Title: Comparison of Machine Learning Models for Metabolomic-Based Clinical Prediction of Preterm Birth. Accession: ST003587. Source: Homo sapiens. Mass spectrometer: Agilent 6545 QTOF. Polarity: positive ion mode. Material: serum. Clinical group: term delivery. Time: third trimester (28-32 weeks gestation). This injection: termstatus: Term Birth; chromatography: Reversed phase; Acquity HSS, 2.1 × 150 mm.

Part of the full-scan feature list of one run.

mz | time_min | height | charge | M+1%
482.314 | 11.21 | 5.3e3 | - | -
297.239 | 11.21 | 1.1e3 | - | -
751.515 | 11.22 | 1.9e3 | 1 | 38
577.373 | 11.23 | 4.4e3 | 2 | 52
361.176 | 11.23 | 1.7e3 | - | -
572.417 | 11.23 | 1.1e3 | 2 | 62
477.357 | 11.23 | 1.1e3 | - | -
574.895 | 11.24 | 3.9e3 | 2 | 64
672.432 | 11.26 | 1.7e3 | 2 | 78
201.975 | 11.26 | 8.7e2 | - | -
669.955 | 11.27 | 1.9e3 | 2 | 79
349.176 | 11.28 | 1.2e3 | - | -
391.186 | 11.28 | 9.7e2 | - | -
517.673 | 11.29 | 9.5e2 | - | -
182.961 | 11.30 | 1.1e3 | - | -
609.338 | 11.31 | 6.4e3 | 1 | 31
439.187 | 11.31 | 1.2e3 | - | -
479.260 | 11.31 | 3.5e3 | 1 | 23
460.801 | 11.33 | 1.3e3 | - | -
458.323 | 11.33 | 1.2e3 | - | -
331.223 | 11.34 | 2.0e3 | 1 | 26
509.307 | 11.34 | 1.4e3 | - | -
419.275 | 11.34 | 1.0e3 | 1 | 33
375.249 | 11.34 | 2.4e3 | 1 | 21
553.383 | 11.34 | 2.0e3 | 2 | 40
457.822 | 11.35 | 2.4e3 | - | -
650.420 | 11.36 | 2.0e3 | 1 | 30
524.369 | 11.36 | 1.8e3 | 1 | 31
361.176 | 11.36 | 1.3e3 | 1 | 24
321.238 | 11.36 | 1.1e3 | - | -
550.404 | 11.36 | 1.1e3 | 2 | 62
552.882 | 11.36 | 4.0e3 | 1 | 20
555.359 | 11.36 | 3.3e3 | 2 | 61
460.299 | 11.36 | 2.8e3 | - | -
647.942 | 11.39 | 2.1e3 | 2 | 70
650.921 | 11.39 | 1.6e3 | - | -
357.202 | 11.39 | 1.1e3 | 1 | 29
707.489 | 11.42 | 1.0e3 | 1 | 41
644.492 | 11.43 | 1.4e3 | - | -
649.447 | 11.44 | 1.5e3 | - | -
313.212 | 11.45 | 7.0e3 | 1 | 18
533.346 | 11.46 | 3.1e3 | 2 | 56
600.466 | 11.47 | 1.8e3 | - | -
438.286 | 11.47 | 1.4e3 | 2 | 57
605.421 | 11.48 | 1.6e3 | - | -
561.395 | 11.49 | 1.8e3 | 1 | 30
530.869 | 11.50 | 3.0e3 | 2 | 61
628.407 | 11.50 | 1.9e3 | - | -
556.440 | 11.51 | 1.8e3 | 1 | 30
626.430 | 11.52 | 1.4e3 | - | -
625.929 | 11.54 | 2.1e3 | - | -
628.908 | 11.54 | 1.4e3 | - | -
435.808 | 11.54 | 1.3e3 | - | -
233.189 | 11.54 | 2.2e3 | - | -
512.414 | 11.54 | 1.9e3 | 1 | 29
517.369 | 11.55 | 1.8e3 | 1 | 26
223.988 | 11.55 | 1.1e3 | - | -
468.388 | 11.55 | 1.0e3 | - | -
512.502 | 11.57 | 3.5e3 | - | -
473.343 | 11.57 | 1.7e3 | 1 | 26
429.317 | 11.58 | 1.6e3 | 1 | 32
513.505 | 11.58 | 1.2e3 | - | -
511.835 | 11.60 | 1.1e3 | - | -
606.895 | 11.60 | 1.2e3 | - | -
385.290 | 11.61 | 1.0e3 | - | -
508.856 | 11.61 | 2.3e3 | 2 | 56
341.265 | 11.61 | 1.3e3 | 1 | 26
511.333 | 11.62 | 2.3e3 | 1 | 23
698.975 | 11.62 | 9.8e2 | 2 | 103
606.394 | 11.63 | 1.9e3 | - | -
603.916 | 11.66 | 2.0e3 | 2 | 71
105.953 | 11.66 | 1.9e3 | - | -
376.317 | 11.71 | 8.8e2 | - | -
679.440 | 11.73 | 8.9e2 | - | -
582.405 | 11.73 | 1.3e3 | - | -
473.343 | 11.73 | 9.7e2 | 1 | 30
676.962 | 11.75 | 1.0e3 | - | -
581.903 | 11.75 | 1.8e3 | 1 | 30
429.317 | 11.76 | 1.4e3 | 1 | 28
297.239 | 11.77 | 2.7e3 | 1 | 18
341.265 | 11.77 | 2.6e3 | 1 | 19
584.380 | 11.77 | 1.7e3 | 2 | 53
315.228 | 11.77 | 2.6e3 | 1 | 17
486.842 | 11.77 | 1.6e3 | 2 | 67
677.464 | 11.77 | 8.9e2 | - | -
199.169 | 11.78 | 1.7e3 | 1 | 17
385.290 | 11.78 | 1.7e3 | - | -
332.278 | 11.78 | 8.8e2 | - | -
111.116 | 11.79 | 1.3e3 | - | -
489.320 | 11.81 | 1.5e3 | 1 | 22
313.233 | 11.83 | 1.2e3 | - | -
654.950 | 11.88 | 1.1e3 | 2 | 77
466.533 | 11.90 | 2.7e3 | 1 | 33
562.367 | 11.90 | 1.4e3 | 2 | 66
335.150 | 11.92 | 2.0e3 | 1 | 21
559.890 | 11.93 | 1.8e3 | 2 | 63
473.286 | 11.94 | 1.3e3 | 1 | 28
540.533 | 11.97 | 3.9e3 | 1 | 34
464.829 | 11.97 | 1.0e3 | 2 | 57
663.463 | 11.98 | 1.0e3 | - | -
632.936 | 11.99 | 1.0e3 | - | -
355.280 | 11.99 | 1.8e3 | - | -
311.254 | 12.00 | 3.0e3 | 1 | 21
421.254 | 12.00 | 1.6e3 | - | -
658.508 | 12.01 | 1.2e3 | 1 | 42
614.482 | 12.02 | 1.8e3 | - | -
633.438 | 12.02 | 9.3e2 | - | -
619.437 | 12.02 | 1.4e3 | 1 | 35
374.301 | 12.02 | 1.4e3 | - | -
489.353 | 12.03 | 1.9e3 | 1 | 32
751.458 | 12.03 | 9.0e2 | 1 | 45
460.362 | 12.04 | 3.5e3 | 1 | 24
509.379 | 12.04 | 2.2e3 | 1 | 26
531.364 | 12.04 | 1.3e3 | - | -
475.301 | 12.04 | 1.1e3 | 1 | 32
415.304 | 12.04 | 2.9e3 | 1 | 29
527.255 | 12.04 | 2.1e3 | 1 | 22
397.293 | 12.04 | 1.3e3 | 1 | 25
533.380 | 12.04 | 1.2e3 | - | -
432.330 | 12.05 | 4.4e3 | 1 | 25
226.951 | 12.05 | 3.0e3 | - | -
90.976 | 12.05 | 1.7e3 | - | -
326.161 | 12.05 | 1.2e3 | 1 | 25
257.174 | 12.05 | 1.1e3 | - | -
537.338 | 12.06 | 1.9e3 | 1 | 32
575.411 | 12.06 | 1.8e3 | - | -
421.109 | 12.06 | 9.8e2 | - | -
394.148 | 12.06 | 9.2e2 | - | -
487.338 | 12.06 | 8.7e2 | 1 | 32
485.111 | 12.07 | 2.9e3 | 1 | 37
795.484 | 12.08 | 1.9e3 | 1 | 40
140.067 | 12.08 | 1.6e3 | - | -
532.384 | 12.08 | 9.0e2 | - | -
526.429 | 12.09 | 2.2e3 | 1 | 29
570.455 | 12.09 | 2.1e3 | - | -
502.336 | 12.09 | 3.5e3 | 1 | 28
531.381 | 12.10 | 2.2e3 | - | -
537.876 | 12.10 | 1.1e3 | 2 | 66
530.367 | 12.11 | 3.5e3 | - | -
487.359 | 12.12 | 1.9e3 | 1 | 26
482.403 | 12.14 | 1.4e3 | - | -
443.332 | 12.14 | 2.1e3 | 1 | 26
122.096 | 12.15 | 1.6e3 | - | -
103.955 | 12.16 | 4.4e3 | - | -
118.122 | 12.16 | 1.7e3 | - | -
124.087 | 12.17 | 2.3e3 | - | -
610.923 | 12.17 | 1.1e3 | 2 | 79
399.306 | 12.18 | 1.3e3 | - | -
329.246 | 12.21 | 1.7e3 | 1 | 21
333.275 | 12.21 | 9.3e2 | - | -
373.210 | 12.24 | 1.7e3 | - | -
311.150 | 12.26 | 3.0e3 | 1 | 18
379.137 | 12.26 | 9.4e2 | - | -
520.580 | 12.27 | 9.2e2 | - | -
91.504 | 12.29 | 4.0e3 | - | -
490.351 | 12.31 | 1.3e3 | 1 | 37
508.580 | 12.31 | 1.1e3 | - | -
123.091 | 12.32 | 3.3e3 | - | -
809.500 | 12.35 | 4.6e3 | 1 | 37
451.301 | 12.36 | 1.1e3 | - | -
489.353 | 12.36 | 8.8e2 | - | -
140.067 | 12.36 | 1.3e3 | - | -
305.246 | 12.37 | 2.5e3 | 1 | 17
429.153 | 12.37 | 2.1e3 | 1 | 19
349.210 | 12.37 | 1.7e3 | 1 | 25
365.159 | 12.37 | 1.3e3 | - | -
535.395 | 12.39 | 9.8e2 | 1 | 38
381.203 | 12.40 | 2.3e3 | 1 | 21
568.564 | 12.40 | 1.2e3 | 1 | 51
101.964 | 12.41 | 1.6e3 | - | -
142.991 | 12.42 | 1.1e3 | - | -
139.987 | 12.42 | 2.5e3 | - | -
100.956 | 12.43 | 2.7e3 | - | -
115.963 | 12.43 | 1.7e3 | - | -
544.382 | 12.43 | 1.2e3 | 1 | 36
141.983 | 12.43 | 1.0e3 | - | -
521.307 | 12.44 | 2.5e3 | 1 | 27
126.967 | 12.44 | 1.8e3 | 1 | 16
114.956 | 12.44 | 1.5e3 | - | -
140.995 | 12.45 | 2.6e3 | - | -
243.883 | 12.45 | 2.1e3 | - | -
99.968 | 12.45 | 3.8e3 | - | -
85.941 | 12.45 | 1.7e3 | - | -
525.317 | 12.47 | 2.8e3 | 1 | 28
451.301 | 12.47 | 1.8e3 | 1 | 26
435.270 | 12.47 | 1.1e3 | 1 | 30
341.159 | 12.48 | 1.4e3 | - | -
405.153 | 12.49 | 2.7e3 | 1 | 20
559.394 | 12.49 | 2.0e3 | 1 | 26
707.374 | 12.49 | 1.0e3 | - | -
491.369 | 12.49 | 8.8e2 | - | -
515.367 | 12.49 | 8.7e2 | - | -
463.338 | 12.50 | 3.4e3 | 1 | 26
513.352 | 12.50 | 2.2e3 | 1 | 23
437.192 | 12.50 | 1.9e3 | - | -
487.230 | 12.50 | 1.8e3 | 1 | 26
90.976 | 12.50 | 1.7e3 | - | -
485.320 | 12.50 | 1.4e3 | 1 | 29
343.221 | 12.50 | 1.3e3 | - | -
281.246 | 12.50 | 1.1e3 | - | -
511.335 | 12.50 | 1.1e3 | - | -
354.299 | 12.50 | 8.7e2 | - | -
535.395 | 12.50 | 4.6e3 | 1 | 29
489.353 | 12.50 | 2.4e3 | 1 | 30
557.378 | 12.50 | 2.0e3 | 1 | 36
140.068 | 12.51 | 2.2e3 | - | -
487.337 | 12.51 | 1.7e3 | 1 | 33
561.410 | 12.51 | 1.6e3 | 1 | 31
531.362 | 12.51 | 1.3e3 | 1 | 39
509.380 | 12.52 | 3.8e3 | 1 | 23
640.344 | 12.52 | 1.4e3 | 1 | 31
407.149 | 12.53 | 9.7e2 | - | -
548.611 | 12.54 | 9.3e2 | - | -
381.203 | 12.55 | 3.4e3 | 1 | 18
139.988 | 12.59 | 2.5e3 | - | -
114.956 | 12.60 | 1.5e3 | - | -
101.964 | 12.60 | 1.3e3 | - | -
99.968 | 12.60 | 3.6e3 | - | -
145.954 | 12.61 | 2.7e3 | - | -
140.995 | 12.61 | 2.3e3 | - | -
100.956 | 12.62 | 2.3e3 | - | -
536.611 | 12.62 | 1.2e3 | 1 | 42
142.991 | 12.62 | 1.2e3 | - | -
243.883 | 12.63 | 2.4e3 | 1 | 16
284.910 | 12.63 | 1.5e3 | 1 | 22
376.317 | 12.67 | 8.9e2 | - | -
460.267 | 12.72 | 1.2e3 | - | -
296.293 | 12.76 | 1.4e3 | 1 | 23
530.367 | 12.77 | 1.2e3 | 1 | 31
558.398 | 12.78 | 2.5e3 | 1 | 40
552.633 | 12.78 | 1.8e3 | - | -
535.323 | 12.78 | 5.3e3 | 1 | 24
469.387 | 12.90 | 3.4e3 | 1 | 27
514.444 | 12.90 | 1.3e3 | 1 | 34
638.213 | 12.93 | 1.2e3 | - | -
554.174 | 12.95 | 1.5e3 | 1 | 52
559.129 | 12.95 | 1.2e3 | 1 | 45
584.486 | 12.95 | 1.1e3 | - | -
521.418 | 12.95 | 1.8e3 | - | -
605.374 | 12.96 | 1.5e3 | 1 | 34
513.351 | 12.97 | 5.5e3 | 1 | 23
537.411 | 12.97 | 3.6e3 | 1 | 28
541.384 | 12.97 | 2.0e3 | 1 | 37
559.394 | 12.97 | 1.7e3 | 1 | 36
591.385 | 12.97 | 1.4e3 | 1 | 38
107.967 | 12.97 | 1.1e3 | - | -
543.399 | 12.97 | 1.0e3 | 1 | 39
158.963 | 12.98 | 3.4e3 | - | -
489.353 | 12.98 | 2.8e3 | 1 | 29
487.229 | 12.98 | 2.1e3 | - | -
493.325 | 12.98 | 1.5e3 | - | -
511.335 | 12.98 | 1.1e3 | 1 | 27
607.390 | 12.99 | 3.5e3 | 1 | 28
515.369 | 12.99 | 2.7e3 | 1 | 30
401.135 | 12.99 | 1.6e3 | 1 | 31
449.141 | 12.99 | 1.6e3 | 1 | 18
537.350 | 12.99 | 1.0e3 | 1 | 35
226.951 | 12.99 | 6.6e3 | - | -
90.976 | 13.00 | 3.9e3 | - | -
539.367 | 13.00 | 8.9e2 | 1 | 38
140.067 | 13.01 | 2.2e3 | - | -
437.192 | 13.01 | 1.9e3 | - | -
387.246 | 13.01 | 9.7e2 | - | -
243.941 | 13.02 | 1.2e3 | - | -
517.384 | 13.02 | 9.3e2 | - | -
397.215 | 13.04 | 2.9e3 | 1 | 28
294.937 | 13.04 | 9.3e2 | - | -
406.328 | 13.06 | 5.0e3 | 1 | 21
354.193 | 13.06 | 9.6e2 | - | -
90.507 | 13.08 | 2.0e3 | - | -
100.956 | 13.08 | 1.4e3 | - | -
514.444 | 13.08 | 1.0e3 | 1 | 32
143.959 | 13.09 | 4.7e3 | - | -
98.961 | 13.09 | 4.2e3 | - | -
186.980 | 13.09 | 3.1e3 | - | -
99.968 | 13.09 | 2.2e3 | - | -
145.954 | 13.09 | 1.8e3 | - | -
139.988 | 13.09 | 1.5e3 | - | -
469.387 | 13.09 | 1.0e3 | - | -
489.353 | 13.11 | 1.5e3 | 1 | 28
513.351 | 13.13 | 3.6e3 | 1 | 28
487.229 | 13.13 | 1.3e3 | 1 | 26
617.472 | 13.13 | 1.6e3 | 1 | 34
535.395 | 13.14 | 2.8e3 | 1 | 27
90.976 | 13.14 | 2.0e3 | - | -
589.442 | 13.14 | 1.7e3 | 1 | 35
615.457 | 13.14 | 1.6e3 | 1 | 37
557.377 | 13.14 | 1.2e3 | 1 | 34
140.068 | 13.14 | 2.0e3 | - | -
531.255 | 13.14 | 1.3e3 | 1 | 27
517.384 | 13.14 | 9.8e2 | 1 | 28
558.471 | 13.14 | 9.0e2 | 1 | 38
607.390 | 13.15 | 2.6e3 | 1 | 30
463.374 | 13.15 | 9.2e2 | 1 | 31
407.169 | 13.15 | 1.5e3 | - | -
382.204 | 13.16 | 3.6e3 | - | -
339.181 | 13.16 | 3.6e3 | 1 | 18
341.177 | 13.19 | 1.2e3 | - | -
460.267 | 13.24 | 1.3e3 | 1 | 32
409.234 | 13.33 | 9.6e2 | 1 | 23
409.234 | 13.49 | 1.2e3 | 1 | 37
124.087 | 13.53 | 1.9e3 | - | -
614.179 | 13.53 | 2.5e3 | - | -
641.212 | 13.53 | 1.5e3 | - | -
639.215 | 13.58 | 6.1e3 | - | -
640.213 | 13.58 | 4.1e3 | - | -
122.096 | 13.67 | 1.3e3 | - | -
365.134 | 13.90 | 1.7e3 | - | -
145.985 | 13.98 | 9.4e2 | - | -
494.564 | 14.03 | 1.2e3 | - | -
341.197 | 14.10 | 1.2e3 | - | -
617.473 | 14.10 | 4.3e3 | 1 | 33
542.476 | 14.10 | 1.2e3 | 1 | 30
640.549 | 14.10 | 1.0e3 | 1 | 34
519.400 | 14.11 | 3.2e3 | 1 | 28
382.223 | 14.11 | 1.3e3 | - | -
396.345 | 14.21 | 1.4e3 | - | -
418.328 | 14.22 | 1.7e3 | 1 | 27
441.403 | 14.22 | 1.2e3 | 1 | 31
369.350 | 14.30 | 1.6e3 | 1 | 29
393.296 | 14.37 | 2.3e3 | - | -
306.893 | 14.42 | 9.6e2 | - | -
413.264 | 14.43 | 1.3e3 | 1 | 24
103.955 | 14.47 | 5.1e3 | - | -
105.953 | 14.48 | 2.2e3 | - | -
585.269 | 14.59 | 1.5e3 | 1 | 36
338.341 | 14.71 | 4.4e3 | 1 | 18
117.959 | 14.71 | 2.0e3 | - | -
141.983 | 14.72 | 3.1e3 | - | -
185.988 | 14.72 | 2.4e3 | - | -
92.503 | 14.72 | 1.6e3 | - | -
244.884 | 14.72 | 1.3e3 | - | -
116.971 | 14.72 | 9.1e2 | - | -
203.970 | 14.72 | 2.6e3 | 1 | 15
92.005 | 14.72 | 1.3e3 | - | -
75.945 | 14.72 | 9.0e2 | - | -
160.949 | 14.73 | 1.6e3 | - | -
114.956 | 14.74 | 5.4e3 | - | -
87.936 | 14.74 | 2.3e3 | - | -
284.910 | 14.74 | 6.8e3 | 1 | 16
126.967 | 14.74 | 5.5e3 | 1 | 13
252.972 | 14.74 | 1.6e3 | - | -
494.810 | 14.74 | 1.3e3 | - | -
78.999 | 14.74 | 1.3e3 | - | -
113.947 | 14.74 | 1.2e3 | - | -
71.990 | 14.74 | 1.1e3 | - | -
70.991 | 14.75 | 5.7e3 | - | -
85.941 | 14.75 | 5.5e3 | - | -
124.964 | 14.75 | 3.1e3 | - | -
57.934 | 14.75 | 1.3e3 | - | -
302.896 | 14.75 | 9.1e2 | - | -
71.492 | 14.75 | 8.9e2 | - | -
101.964 | 14.75 | 4.6e3 | - | -
245.879 | 14.75 | 3.5e3 | - | -
147.952 | 14.75 | 1.2e3 | - | -
102.954 | 14.75 | 1.1e3 | - | -
111.020 | 14.75 | 9.6e2 | - | -
115.963 | 14.76 | 5.0e3 | - | -
142.991 | 14.76 | 3.5e3 | - | -
91.008 | 14.76 | 2.1e3 | - | -
116.952 | 14.76 | 2.1e3 | - | -
138.980 | 14.76 | 1.7e3 | - | -
125.972 | 14.76 | 1.2e3 | - | -
70.495 | 14.76 | 1.1e3 | - | -
86.941 | 14.76 | 9.7e2 | - | -
296.293 | 14.76 | 9.6e2 | - | -
84.945 | 14.77 | 2.4e3 | - | -
453.783 | 14.78 | 1.2e3 | - | -
100.075 | 14.79 | 1.1e3 | - | -
396.345 | 14.82 | 8.8e2 | - | -
614.533 | 14.84 | 1.0e3 | 1 | 44
317.268 | 14.86 | 1.9e3 | 1 | 21
281.247 | 14.87 | 3.4e3 | - | -
299.257 | 14.87 | 9.8e2 | - | -
653.426 | 14.96 | 2.3e3 | 1 | 37
619.489 | 14.97 | 3.3e3 | 1 | 34
98.961 | 15.05 | 6.1e3 | - | -
145.954 | 15.05 | 2.6e3 | - | -
104.106 | 15.05 | 1.9e3 | - | -
114.956 | 15.05 | 1.5e3 | - | -
91.504 | 15.05 | 1.2e3 | - | -
216.922 | 15.06 | 1.2e3 | - | -
226.951 | 15.06 | 1.9e3 | - | -
144.982 | 15.08 | 4.8e3 | - | -
619.489 | 15.08 | 1.4e3 | - | -
122.053 | 16.64 | 4.7e3 | - | -
